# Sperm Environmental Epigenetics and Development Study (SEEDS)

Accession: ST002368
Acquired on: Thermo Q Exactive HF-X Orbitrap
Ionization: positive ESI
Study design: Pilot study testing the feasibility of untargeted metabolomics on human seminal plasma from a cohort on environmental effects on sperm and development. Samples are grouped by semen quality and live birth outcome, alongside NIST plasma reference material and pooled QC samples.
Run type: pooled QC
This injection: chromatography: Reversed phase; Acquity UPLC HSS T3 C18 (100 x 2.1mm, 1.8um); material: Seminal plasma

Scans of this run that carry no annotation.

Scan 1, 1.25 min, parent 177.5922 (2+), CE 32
mass, norm. int.
55.0545, 21
70.0654, 30
88.0210, 20
98.0239, 37
110.0239, 59
111.0078, 35
116.0701, 24
129.0183, 62
131.0229, 71
139.0022, 41
141.0068, 100
152.0705, 69
159.9467, 20
175.1194, 91

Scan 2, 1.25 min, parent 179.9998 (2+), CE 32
mass, norm. int.
56.9650, 8
89.0074, 16
92.9916, 29
101.9969, 100
111.0021, 58
125.0006, 22
134.0049, 22
135.9921, 9
140.9849, 8
143.0009, 8
147.9917, 16
158.9967, 13
184.9753, 25
202.9859, 19

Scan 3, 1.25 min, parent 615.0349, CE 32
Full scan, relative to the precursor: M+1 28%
mass, norm. int.
84.9597, 22
98.9754, 28
124.9911, 87
143.0014, 58
168.9815, 27
186.9916, 54
205.0018, 56
223.0125, 14
248.9922, 78
267.0020, 25
317.0182, 22
361.0090, 14
404.9977, 74
423.0083, 100

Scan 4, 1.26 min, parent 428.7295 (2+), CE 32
mass, norm. int.
110.0714, 57
129.1022, 38
156.9976, 35
182.9771, 56
223.0080, 63
225.0242, 42
248.9878, 39
251.0030, 38
294.9931, 43
320.9724, 43
338.9832, 42
366.9781, 48
384.9881, 100
428.7298, 69

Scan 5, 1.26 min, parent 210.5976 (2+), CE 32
mass, norm. int.
56.0498, 28
58.0654, 8
74.0601, 50
84.0444, 17
110.0713, 48
129.0185, 16
136.0752, 12
139.0036, 7
147.0278, 9
156.0768, 100
157.0139, 8
175.0248, 11
301.1290, 18
319.1407, 19

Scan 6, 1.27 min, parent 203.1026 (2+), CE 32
mass, norm. int.
56.0497, 9
84.0445, 44
84.0808, 17
85.0285, 71
112.1122, 59
126.0557, 7
129.1387, 100
130.0504, 13
130.0861, 12
132.9582, 11
147.1135, 10
171.5865, 15
186.0761, 9
213.1245, 9

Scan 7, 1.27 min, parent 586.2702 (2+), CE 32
mass, norm. int.
84.0446, 7
84.0809, 10
105.0661, 26
110.0714, 23
129.1025, 20
181.0599, 9
199.0724, 5
216.0976, 25
218.1488, 7
241.0819, 5
577.2551, 7
577.7563, 6
586.2718, 100
956.4438, 10

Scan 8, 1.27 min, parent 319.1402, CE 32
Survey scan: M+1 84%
mass, norm. int.
110.0714, 63
136.0758, 16
156.0769, 100
166.0611, 5
228.1129, 4
229.0283, 2
273.1344, 6
284.1029, 4
301.1293, 20
319.1401, 31

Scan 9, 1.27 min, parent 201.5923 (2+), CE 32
mass, norm. int.
56.0498, 49
58.0654, 22
84.0444, 25
107.0496, 6
110.0714, 70
136.0758, 14
156.0769, 100
157.0797, 6
184.1331, 9
228.1130, 6
273.1343, 7
299.1135, 14
301.1293, 13
319.1395, 9

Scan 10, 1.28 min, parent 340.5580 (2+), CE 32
mass, norm. int.
84.0444, 100
110.0720, 23
124.9916, 32
130.0500, 49
143.0022, 28
205.0031, 26
220.0283, 25
222.0366, 30
223.0721, 33
240.0996, 22
241.0813, 58
244.5448, 85
248.9910, 42
258.1085, 60

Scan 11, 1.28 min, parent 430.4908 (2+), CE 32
mass, norm. int.
110.0718, 49
159.0764, 51
182.9762, 27
224.0102, 45
226.0250, 27
238.9675, 100
252.0053, 29
267.9977, 26
295.9947, 29
339.9865, 31
367.9774, 45
385.9935, 75
386.9908, 31
551.2556, 34

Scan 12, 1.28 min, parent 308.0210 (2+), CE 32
mass, norm. int.
124.9974, 12
129.0191, 17
134.0057, 12
135.0022, 14
144.0081, 12
147.9930, 11
156.9977, 18
158.9955, 10
167.0105, 15
179.9999, 81
181.9980, 18
189.0047, 60
212.0080, 100
212.5105, 9

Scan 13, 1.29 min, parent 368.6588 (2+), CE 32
mass, norm. int.
60.0448, 100
105.0662, 26
116.0714, 14
157.0605, 14
175.1192, 48
203.0674, 26
304.1615, 48
307.6244, 23
350.6476, 17
359.6533, 14
368.6580, 22
433.2032, 42
534.2512, 35
649.2781, 23

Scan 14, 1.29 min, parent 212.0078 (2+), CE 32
mass, norm. int.
92.9918, 16
101.9969, 25
125.0002, 48
134.0046, 42
135.0019, 49
140.9859, 20
144.0074, 39
147.9919, 60
156.0765, 15
156.9974, 80
158.9951, 32
179.9999, 100
189.0060, 14
248.9935, 15

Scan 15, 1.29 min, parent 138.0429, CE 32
mass, norm. int.
68.9972, 100
95.0443, 37
111.0081, 86
111.0379, 74
120.0384, 82

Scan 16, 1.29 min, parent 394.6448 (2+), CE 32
mass, norm. int.
60.0447, 57
89.9401, 15
131.9510, 17
137.0461, 23
145.9665, 21
161.9616, 23
173.9616, 17
175.1197, 19
187.9412, 22
304.1616, 21
345.6564, 100
346.1587, 29
433.2045, 20
631.2691, 25

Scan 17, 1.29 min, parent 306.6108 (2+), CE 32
mass, norm. int.
56.0499, 26
74.0602, 59
84.0444, 30
110.0715, 43
156.0767, 86
197.9603, 19
201.5930, 55
202.0935, 18
210.5974, 89
241.9517, 25
287.9564, 100
288.9628, 22
301.1343, 16
319.1395, 71

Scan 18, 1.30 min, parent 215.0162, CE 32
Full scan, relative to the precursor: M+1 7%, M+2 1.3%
mass, norm. int.
112.4909, 3
215.0161, 100

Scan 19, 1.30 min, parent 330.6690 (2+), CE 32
mass, norm. int.
72.0809, 58
84.0808, 30
87.0554, 52
88.0394, 65
129.1024, 100
172.0719, 29
209.0924, 48
239.1501, 26
240.1337, 38
262.1400, 26
313.6434, 24
372.1884, 27
373.1718, 59
390.1970, 24

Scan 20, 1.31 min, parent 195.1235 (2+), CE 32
mass, norm. int.
69.0701, 11
84.0446, 10
84.0808, 28
86.0965, 100
87.1003, 5
102.0553, 5
129.1024, 49
130.0864, 18
147.1130, 16
157.0974, 5
222.1238, 5
240.1345, 9
258.1450, 32
276.1547, 6

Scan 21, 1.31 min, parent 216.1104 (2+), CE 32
mass, norm. int.
82.0648, 29
84.0447, 89
84.0808, 84
110.0604, 100
128.0706, 55
129.1029, 42
130.0862, 40
142.5853, 23
147.1140, 26
170.9137, 49
188.9252, 23
212.0106, 21
239.0960, 22
258.1450, 24

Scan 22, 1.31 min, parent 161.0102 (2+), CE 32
mass, norm. int.
56.9651, 17
69.0337, 19
84.9598, 100
97.0284, 41
99.0078, 22
101.0233, 17
113.0235, 71
115.0386, 20
124.9904, 24
132.9559, 29
133.0172, 20
143.0020, 35
146.9949, 27
161.0112, 75

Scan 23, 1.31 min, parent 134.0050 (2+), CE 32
mass, norm. int.
74.0237, 5
86.0965, 100
88.0393, 6
96.9950, 3
101.9968, 3
105.9638, 2
111.0017, 4
116.1069, 7
117.1149, 3

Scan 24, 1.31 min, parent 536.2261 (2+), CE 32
mass, norm. int.
110.0717, 21
159.0764, 18
175.1195, 8
187.0719, 6
253.0922, 6
328.6606, 7
404.2257, 10
443.1995, 6
478.7155, 6
484.2007, 5
519.2504, 12
527.7123, 9
536.2272, 100
656.3171, 7

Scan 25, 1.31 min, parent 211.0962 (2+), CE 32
mass, norm. int.
56.0498, 26
58.0655, 9
74.0601, 46
75.1130, 5
84.0451, 16
89.2124, 5
110.0712, 40
136.0765, 11
156.0769, 100
156.9959, 5
157.0802, 6
299.1169, 8
301.1309, 17
319.1419, 17

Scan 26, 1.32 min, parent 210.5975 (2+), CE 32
mass, norm. int.
56.0497, 27
58.0649, 8
74.0603, 48
84.0445, 13
89.2538, 5
110.0712, 49
129.0177, 8
136.0755, 13
156.0769, 100
157.0148, 7
273.1377, 7
299.1136, 7
301.1273, 17
319.1381, 20

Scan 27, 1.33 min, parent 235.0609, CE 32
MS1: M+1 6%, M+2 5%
mass, norm. int.
217.0503, 4
235.0609, 100

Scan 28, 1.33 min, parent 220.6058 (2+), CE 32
mass, norm. int.
83.0603, 4
84.0447, 5
93.0447, 4
110.0718, 100
111.0755, 4
120.0811, 4
156.0770, 31
197.6031, 23
198.1036, 5
212.1210, 3
220.6057, 17
257.1401, 10
285.1346, 6
303.1441, 7

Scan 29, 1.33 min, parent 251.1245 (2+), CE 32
mass, norm. int.
70.0653, 100
88.0393, 15
116.0708, 40
158.9783, 9
176.9888, 12
213.0889, 6
215.0045, 10
233.0153, 40
255.1085, 27
272.1353, 24
315.1769, 8
358.1827, 10
386.1781, 20
387.1634, 31

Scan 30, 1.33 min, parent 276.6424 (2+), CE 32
mass, norm. int.
84.0445, 74
84.0810, 63
84.9601, 25
124.9914, 100
129.1023, 81
130.0504, 94
143.0021, 64
148.0623, 25
186.9929, 28
205.0025, 54
248.9924, 67
258.1469, 62
259.0943, 24
259.6163, 21
